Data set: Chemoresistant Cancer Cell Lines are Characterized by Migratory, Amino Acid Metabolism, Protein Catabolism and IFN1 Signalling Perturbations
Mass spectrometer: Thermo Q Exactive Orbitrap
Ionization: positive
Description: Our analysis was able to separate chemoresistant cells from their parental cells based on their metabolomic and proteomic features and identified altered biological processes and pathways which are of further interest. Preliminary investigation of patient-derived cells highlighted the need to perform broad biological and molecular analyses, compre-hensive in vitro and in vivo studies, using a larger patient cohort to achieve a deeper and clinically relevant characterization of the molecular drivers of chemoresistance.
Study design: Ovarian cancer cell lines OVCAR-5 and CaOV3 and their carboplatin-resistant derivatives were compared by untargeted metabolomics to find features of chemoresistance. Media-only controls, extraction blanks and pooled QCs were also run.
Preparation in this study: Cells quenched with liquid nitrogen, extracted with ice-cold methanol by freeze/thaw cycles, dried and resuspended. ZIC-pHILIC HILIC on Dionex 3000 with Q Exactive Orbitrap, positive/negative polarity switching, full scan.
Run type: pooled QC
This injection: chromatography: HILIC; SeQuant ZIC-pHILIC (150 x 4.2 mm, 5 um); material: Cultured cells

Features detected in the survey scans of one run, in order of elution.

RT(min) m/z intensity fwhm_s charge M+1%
9.62 99.0918 7.8e5 8 - -
9.64 277.0619 2.7e6 25 - -
9.64 505.1577 1.9e6 11 - -
9.64 532.2535 1.4e6 22 - -
9.64 327.1554 1.2e6 6 - -
9.64 113.0346 9.0e5 10 - -
9.65 207.1127 5.0e6 16 - -
9.65 188.0682 3.1e6 15 - -
9.65 144.9631 2.3e6 14 - -
9.65 144.9978 1.9e6 16 - -
9.65 104.0620 1.8e6 10 - -
9.67 303.0708 3.2e6 16 - -
9.67 760.5816 2.8e6 34 - -
9.67 475.3255 2.4e6 15 - -
9.67 255.0184 2.3e6 7 - -
9.67 538.3129 1.5e6 20 - -
9.68 107.0492 4.7e6 15 - -
9.68 91.0539 3.9e6 13 - -
9.68 190.0860 3.1e6 14 - -
9.68 156.0770 1.4e6 31 - -
9.68 121.0649 9.1e5 15 - -
9.70 120.0902 3.3e6 14 - -
9.70 120.0965 2.3e6 14 - -
9.70 395.0794 1.6e6 11 - -
9.71 120.0722 2.9e6 7 - -
9.71 271.0327 2.8e6 18 - -
9.71 144.0807 2.4e6 20 - -
9.71 120.0633 2.1e6 6 - -
9.71 466.0993 1.6e6 13 - -
9.71 120.1153 1.6e6 14 - -
9.71 787.6011 1.2e6 20 - -
9.71 548.2961 1.0e6 5 - -
9.71 630.1757 9.8e5 10 - -
9.73 269.0352 5.1e6 22 - -
9.73 355.1497 3.5e6 11 - -
9.73 120.0884 2.9e6 12 - -
9.73 384.1761 1.5e6 23 - -
9.73 465.0988 1.5e6 12 - -
9.73 235.9255 1.3e6 14 - -
9.74 167.1742 2.0e6 10 - -
9.74 121.0776 1.9e6 18 - -
9.74 175.1103 1.5e6 17 - -
9.74 104.0577 1.4e6 14 - -
9.76 190.0709 4.8e6 16 - -
9.76 144.1021 2.6e6 16 - -
9.76 391.2843 1.5e6 20 - -
9.76 618.4224 1.1e6 11 - -
9.76 732.5523 8.5e5 10 - -
9.77 392.2544 1.9e6 18 - -
9.77 701.4925 1.3e6 5 - -
9.77 162.9843 1.3e6 18 - -
9.79 145.0024 1.8e6 19 - -
9.79 166.0510 1.7e6 5 - -
9.80 166.0565 4.3e6 11 - -
9.80 214.1001 1.9e6 34 - -
9.80 184.1184 1.3e6 9 - -
9.80 217.0030 1.3e6 15 - -
9.82 215.0354 8.0e5 5 - -
9.83 295.1288 5.0e6 12 - -
9.83 414.2121 2.0e6 15 - -
9.83 239.1386 2.0e6 12 - -
9.83 238.9150 1.5e6 25 - -
9.83 788.6115 8.9e5 15 - -
9.85 239.0655 1.7e6 7 - -
9.85 144.9363 1.4e6 9 - -
9.85 146.9683 1.4e6 15 - -
9.86 145.0048 1.7e6 5 - -
9.86 215.0940 9.1e5 8 - -
9.88 257.1495 8.8e5 19 - -
9.89 144.9941 3.0e6 32 - -
9.89 99.0917 1.8e6 17 - -
9.91 88.0757 1.3e6 28 - -
9.92 341.7636 1.6e6 28 - -
9.92 144.9978 1.5e6 7 - -
9.92 263.0833 1.1e6 14 - -
9.92 182.0810 9.7e5 6 - -
9.92 131.1625 8.1e5 13 - -
9.94 158.0814 3.0e6 15 - -
9.94 262.0909 1.8e6 44 - -
9.94 342.1693 1.2e6 15 - -
9.94 144.9348 1.0e6 18 - -
9.95 196.8846 1.4e6 23 - -
9.95 245.1499 1.0e6 9 - -
9.95 210.8988 8.7e5 5 - -
9.95 400.2431 8.3e5 18 - -
9.97 500.1892 1.8e6 36 - -
9.97 327.8463 1.4e6 23 - -
9.97 285.8166 1.1e6 31 - -
9.97 761.5845 8.5e5 4 - -
9.98 176.0918 1.7e6 15 - -
9.98 284.1635 1.6e6 24 - -
9.98 501.1843 1.4e6 9 - -
9.98 451.1968 1.3e6 14 - -
9.98 128.0707 1.0e6 14 - -
9.98 106.0864 9.7e5 16 - -
9.98 146.0272 9.6e5 13 - -
9.98 472.1758 9.2e5 6 - -
10.01 144.9919 2.3e6 23 - -
10.03 541.1160 4.1e6 32 - -
10.03 164.0377 2.0e6 15 - -
10.03 148.0606 1.5e6 17 - -
10.03 147.0763 1.0e6 18 - -
10.03 409.2118 9.0e5 9 - -
10.04 144.9589 2.3e6 5 - -
10.04 130.0600 1.3e6 16 - -
10.04 256.1323 1.2e6 21 - -
10.04 175.1439 9.5e5 12 - -
10.04 147.0012 8.8e5 22 - -
10.04 227.6773 8.3e5 6 - -
10.06 739.2815 1.2e6 21 - -
10.06 152.0372 7.9e5 7 - -
10.07 239.0052 1.4e6 12 - -
10.07 186.1241 8.7e5 7 - -
10.07 191.0665 8.0e5 8 - -
10.10 239.1262 2.7e6 25 - -
10.10 312.1111 2.4e6 14 - -
10.10 99.0916 1.7e6 12 - -
10.10 132.0647 1.4e6 9 - -
10.10 132.9648 1.1e6 23 - -
10.10 324.8256 9.7e5 9 - -
10.12 239.1385 2.4e6 23 - -
10.12 239.2014 2.0e6 14 - -
10.12 205.1178 1.8e6 21 - -
10.12 235.9256 1.2e6 9 - -
10.12 459.1913 1.2e6 9 - -
10.12 239.0147 1.0e6 10 - -
10.12 130.0675 9.9e5 9 - -
10.13 239.1530 2.4e6 18 - -
10.13 144.9630 1.7e6 14 - -
10.13 339.1395 1.4e6 8 - -
10.13 373.2062 9.4e5 8 - -
10.15 132.1190 4.2e6 5 - -
10.15 343.1895 4.1e6 18 - -
10.15 203.0814 1.5e6 10 - -
10.15 786.5981 1.3e6 10 - -
10.15 515.1579 1.2e6 15 - -
10.15 159.0652 1.1e6 7 - -
10.15 514.3123 7.7e5 5 - -
10.17 976.3831 1.1e6 14 - -
10.17 198.0871 1.1e6 6 - -
10.21 542.1174 1.8e6 15 - -
10.21 208.0984 1.8e6 9 - -
10.21 131.3366 1.7e6 9 - -
10.21 322.1656 1.1e6 8 - -
10.21 504.3270 9.7e5 13 - -
10.23 350.1919 2.8e6 10 - -
10.23 693.3011 2.1e6 7 - -
10.23 237.0484 1.7e6 11 - -
10.24 132.1237 5.0e6 6 - -
10.24 235.0503 3.4e6 13 - -
10.24 455.2050 2.9e6 11 - -
10.24 132.1272 2.1e6 5 - -
10.24 392.1476 1.3e6 19 - -
10.24 263.1966 1.1e6 6 - -
10.24 434.1126 9.3e5 5 - -
10.24 128.0708 8.7e5 14 - -
10.26 431.1142 2.7e6 10 - -
10.27 538.1186 4.9e6 13 - -
10.27 457.2029 2.1e6 11 - -
10.27 204.1033 2.0e6 15 - -
10.27 300.0196 1.9e6 11 - -
10.27 432.1152 1.5e6 11 - -
10.27 454.1536 1.3e6 7 - -
10.29 540.1178 4.0e6 14 - -
10.29 453.1526 1.9e6 10 - -
10.30 132.8713 2.0e6 10 - -
10.30 777.2143 1.6e6 24 - -
10.30 405.8062 1.5e6 21 - -
10.30 433.1128 1.4e6 11 - -
10.32 85.0284 1.5e6 18 - -
10.32 776.2152 1.1e6 9 - -
10.33 92.1103 2.6e6 17 - -
10.33 584.4377 2.3e6 20 - -
10.33 239.2029 1.7e6 8 - -
10.33 138.1158 1.6e6 19 - -
10.33 146.9865 1.5e6 11 - -
10.33 325.8480 1.1e6 8 - -
10.35 132.0590 2.7e6 16 - -
10.35 132.0755 1.1e6 9 - -
10.36 353.1855 1.2e6 8 - -
10.38 447.1906 2.2e6 18 - -
10.38 241.1538 1.3e6 14 - -
10.39 239.0043 2.0e6 6 - -
10.44 130.0596 3.5e6 12 - -
10.44 147.0763 2.5e6 19 - -
10.44 955.3984 1.8e6 18 - -
10.44 192.0653 1.4e6 11 - -
10.44 349.2648 1.1e6 14 - -
10.44 977.3763 9.8e5 8 - -
10.45 130.0672 2.8e6 8 - -
10.45 130.0369 1.9e6 8 - -
10.45 130.0295 1.8e6 7 - -
10.45 145.0022 1.3e6 8 - -
10.47 835.3505 1.6e6 13 - -
10.47 104.0707 1.2e6 14 - -
10.48 954.4011 3.7e6 14 - -
10.48 186.1122 1.3e6 8 - -
10.50 131.0473 1.3e6 14 - -
10.50 144.9625 1.2e6 14 - -
10.50 116.0708 1.2e6 19 - -
10.51 369.1512 3.2e6 13 - -
10.51 88.0756 2.0e6 8 - -
10.51 277.0623 1.6e6 11 - -
10.51 194.0848 1.5e6 11 - -
10.51 145.0040 9.9e5 7 - -
10.53 248.1493 3.9e6 11 - -
10.53 130.0398 3.5e6 13 - -
10.53 144.9704 1.7e6 5 - -
10.54 834.3514 2.4e6 12 - -
10.54 1072.4485 2.0e6 10 - -
10.54 141.0660 1.9e6 16 - -
10.54 1192.4974 1.4e6 14 - -
10.54 325.8484 1.2e6 5 - -
10.54 130.0113 1.2e6 17 - -
10.54 323.8499 1.0e6 16 - -
10.56 130.0635 2.3e6 10 - -
10.56 139.0978 1.8e6 16 - -
10.56 400.1749 1.7e6 11 - -
10.57 953.4010 5.4e6 18 - -
10.57 256.1325 2.9e6 18 - -
10.57 953.9006 1.6e6 15 - -
10.57 106.0865 1.1e6 18 - -
10.62 342.0536 2.5e6 21 - -
10.62 834.8519 2.1e6 11 - -
10.62 152.0374 2.1e6 23 - -
10.62 123.0554 1.1e6 9 - -
10.63 99.0920 4.4e6 19 - -
10.63 608.2992 3.4e6 14 - -
10.63 131.1178 1.0e6 5 - -
10.65 284.1634 2.8e6 11 - -
10.65 88.0750 1.9e6 9 - -
10.65 146.9866 1.5e6 14 - -
10.65 118.1195 1.5e6 6 - -
10.66 344.0522 1.8e6 8 - -
10.66 212.1056 1.6e6 33 - -
10.69 212.0845 1.8e6 32 - -
10.69 781.3502 1.2e6 12 - -
10.69 92.5491 1.2e6 14 - -
10.71 147.9780 1.4e6 6 - -
10.71 92.0585 1.3e6 43 - -
10.71 212.0874 1.1e6 18 - -
10.72 239.1452 4.8e6 10 - -
10.74 174.1237 2.5e6 13 - -
10.74 431.1142 2.2e6 14 - -
10.75 132.1413 4.5e6 8 - -
10.75 118.1193 3.8e6 9 - -
10.75 433.1132 1.1e6 13 - -
10.77 173.1284 5.0e6 15 - -
10.77 235.1649 4.9e6 11 - -
10.77 455.2051 2.8e6 10 - -
10.77 457.2040 1.6e6 10 - -
10.77 693.3020 1.6e6 13 - -
10.78 119.0836 5.1e6 13 - -
10.78 235.0503 3.5e6 10 - -
10.78 358.2696 3.2e6 12 - -
10.78 239.0066 2.0e6 4 - -
10.78 562.2093 1.4e6 6 - -
10.78 237.0486 1.4e6 14 - -
10.78 300.0197 1.3e6 11 - -
10.80 223.0326 2.5e6 14 - -
10.80 92.1103 1.4e6 15 - -
10.80 115.0755 1.2e6 9 - -
10.81 541.1159 3.8e6 14 - -
10.81 538.1188 3.4e6 13 - -
10.81 432.1145 1.7e6 12 - -
10.81 777.2139 1.4e6 9 - -
10.83 118.0688 4.9e6 5 - -
10.83 189.0871 4.9e6 15 - -
10.83 299.1385 2.7e6 10 - -
10.83 543.1139 2.6e6 11 - -
10.83 320.1813 1.5e6 11 - -
10.84 132.1439 3.9e6 6 - -
10.84 118.1219 3.1e6 7 - -
10.84 263.1964 3.1e6 7 - -
10.84 132.0794 2.5e6 14 - -
10.84 349.2646 1.5e6 31 - -
10.84 262.1286 1.3e6 25 - -
10.84 239.2072 1.2e6 6 - -
10.86 975.3826 3.4e6 9 1 33
10.86 475.3253 2.2e6 23 - -
10.86 405.8063 1.6e6 12 - -
10.86 309.9672 1.6e6 14 - -
10.86 213.1232 1.1e6 23 - -
10.87 133.0994 5.2e6 19 - -
10.87 738.2855 1.9e6 8 - -
10.87 144.9920 1.9e6 89 - -
10.87 542.1169 1.9e6 8 - -
10.87 697.5374 1.5e6 15 - -
10.87 344.1928 1.4e6 19 - -
10.87 120.0809 1.1e6 33 - -
10.87 102.0663 7.9e5 11 - -
10.89 514.3122 1.4e6 9 - -
10.89 132.1254 1.3e6 6 - -
10.89 311.9655 1.1e6 10 - -
10.89 518.2382 9.3e5 7 - -
10.90 144.9357 8.8e5 22 - -
10.90 451.1968 8.7e5 9 - -
10.92 190.0823 1.2e6 13 - -
10.92 739.2819 1.2e6 8 - -
10.92 710.2728 1.0e6 6 - -
10.92 191.1026 9.7e5 16 - -
10.92 209.0919 8.2e5 7 - -
10.93 180.1155 4.1e6 11 - -
10.93 375.2393 9.7e5 14 - -
10.93 512.1075 9.0e5 9 - -
10.95 144.9703 2.3e6 92 - -
10.95 144.9727 1.6e6 70 - -
10.95 323.8503 1.6e6 72 - -
10.95 327.2058 9.8e5 12 - -
10.95 239.1386 8.1e5 10 - -
10.96 414.7804 8.5e5 5 - -
10.98 145.0040 1.7e6 14 - -
10.98 262.0910 1.7e6 13 - -
10.98 160.1080 1.1e6 12 - -
11.01 277.0618 2.9e6 15 - -
11.01 147.0764 2.4e6 12 - -
11.01 325.8486 2.1e6 76 - -
11.01 129.0659 1.7e6 15 - -
11.01 950.9280 1.6e6 9 - -
11.01 336.1771 1.1e6 13 - -
11.02 178.0862 5.0e6 12 - -
11.02 411.7800 4.6e6 63 - -
11.02 128.0707 2.7e6 34 - -
11.02 258.1085 2.1e6 12 - -
11.02 472.1757 1.5e6 16 - -
11.02 500.7126 1.1e6 25 - -
11.02 184.0718 8.3e5 8 - -
11.04 141.1136 1.8e6 83 - -
11.04 950.7081 1.2e6 6 - -
11.04 112.0506 1.2e6 9 - -
11.04 295.1289 1.1e6 9 - -
11.04 283.0697 1.1e6 11 - -
11.06 213.9780 3.3e6 15 - -
11.06 506.7078 8.5e5 32 - -
11.06 354.1330 7.9e5 5 - -
11.07 150.1077 3.2e6 11 - -
11.07 950.8142 2.1e6 7 - -
11.07 146.9683 1.0e6 11 - -
11.07 413.2881 9.7e5 26 - -
11.07 135.0343 9.6e5 9 - -
11.07 407.1592 8.8e5 9 - -
11.09 172.0403 1.6e6 9 - -
11.09 123.9644 1.5e6 45 - -
11.09 760.5816 1.5e6 27 - -
11.09 376.2262 1.4e6 8 - -
11.09 95.0605 8.5e5 14 - -
11.09 145.0292 8.3e5 18 - -
11.09 378.1333 8.2e5 10 - -
11.10 191.0848 1.5e6 12 - -
11.10 87.0263 1.0e6 12 - -
11.10 1069.7935 9.4e5 9 - -
11.10 388.1829 8.5e5 5 - -
11.10 324.8255 8.4e5 9 - -
11.10 383.2170 8.4e5 8 - -
11.12 102.0551 3.7e6 15 - -
11.12 276.7274 1.8e6 12 - -
11.12 599.4010 1.7e6 24 - -
11.12 950.5985 1.5e6 5 - -
11.12 299.1093 8.0e5 6 - -
11.13 138.0488 3.0e6 12 - -
11.13 109.0634 9.6e5 6 - -
11.13 149.0233 8.2e5 58 - -
11.13 134.0310 7.9e5 17 - -
11.15 194.1177 2.6e6 59 - -
11.15 341.9390 2.3e6 16 - -
11.15 343.9371 2.1e6 16 - -
11.15 144.9978 1.5e6 30 - -
11.15 855.8368 1.1e6 15 - -
11.15 158.0683 1.0e6 10 - -
11.15 133.0454 9.3e5 7 - -
11.15 212.1345 7.9e5 10 - -
11.16 188.1282 2.7e6 15 - -
11.16 106.0498 2.0e6 21 - -
11.16 502.7107 2.0e6 25 - -
11.16 144.9632 1.6e6 21 - -
11.16 281.8203 1.5e6 67 - -
11.16 212.0612 1.3e6 14 - -
11.16 170.0425 9.7e5 6 - -
11.16 186.1239 8.8e5 37 - -
11.16 340.2811 8.6e5 12 - -
11.16 786.1623 8.5e5 7 - -
11.16 256.0079 8.0e5 15 - -
11.16 349.7659 7.6e5 15 - -
11.18 156.0657 8.0e5 9 - -
11.19 351.2059 3.5e6 15 - -
11.19 444.1990 9.9e5 18 - -
11.19 856.2377 8.8e5 8 - -
11.19 172.1162 7.8e5 6 - -
11.19 238.9909 7.7e5 16 - -
11.21 150.0342 3.9e6 5 - -
11.21 150.0849 1.7e6 13 - -
11.21 354.1483 1.7e6 9 - -
11.21 132.9648 1.4e6 87 - -
11.21 162.9845 1.2e6 51 - -
11.22 504.7090 1.7e6 28 - -
11.22 194.0846 1.4e6 35 - -
11.22 445.1651 7.9e5 25 - -
11.24 443.1961 3.6e6 17 - -
11.24 283.8181 2.0e6 69 - -
11.24 212.0741 1.9e6 76 - -
